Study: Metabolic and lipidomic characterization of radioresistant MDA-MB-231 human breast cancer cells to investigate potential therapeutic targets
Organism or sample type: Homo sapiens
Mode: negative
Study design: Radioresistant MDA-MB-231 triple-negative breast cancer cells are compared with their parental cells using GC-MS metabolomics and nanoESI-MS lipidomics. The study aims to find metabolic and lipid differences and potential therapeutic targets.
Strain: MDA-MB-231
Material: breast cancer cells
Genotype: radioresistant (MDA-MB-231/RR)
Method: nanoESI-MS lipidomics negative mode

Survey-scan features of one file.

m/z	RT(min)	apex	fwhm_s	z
580.0	0.56	4.9e3	3	-
614.3	0.56	4.3e3	2	-
790.1	0.56	4.3e3	2	-
774.5	0.56	4.2e3	5	-
758.8	0.56	3.9e3	4	-
776.6	0.56	3.7e3	3	-
634.1	0.56	3.5e3	6	-
1064.7	0.56	3.5e3	9	-
888.6	0.56	3.3e3	5	-
638.0	0.56	3.2e3	7	-
764.5	0.56	3.1e3	5	-
745.5	0.56	3.1e3	4	-
766.5	0.56	3.0e3	5	1
1088.6	0.56	2.9e3	2	1
810.3	0.56	4.5e3	7	-
1062.2	0.56	3.5e3	4	1
640.3	0.56	3.3e3	3	-
844.6	0.56	3.1e3	7	-
1012.4	0.56	3.0e3	4	-
1085.0	0.56	3.0e3	1	-
1035.8	0.56	2.9e3	7	1
883.5	0.56	2.9e3	4	-
639.1	0.56	2.9e3	7	-
1089.3	0.56	3.3e3	8	1
1040.6	0.56	3.3e3	1	-
789.6	0.56	6.0e3	2	-
509.4	0.56	4.3e3	4	-
744.6	0.56	3.9e3	11	-
775.6	0.56	3.3e3	7	-
567.0	0.57	5.0e3	6	-
598.2	0.57	4.6e3	6	1
1067.1	0.57	4.6e3	6	-
597.8	0.57	4.5e3	16	-
844.4	0.57	3.8e3	8	-
1040.1	0.57	3.3e3	5	-
511.5	0.57	3.2e3	2	-
624.2	0.57	3.0e3	15	-
790.4	0.57	5.8e3	8	-
580.2	0.57	5.4e3	12	-
613.9	0.57	5.3e3	5	-
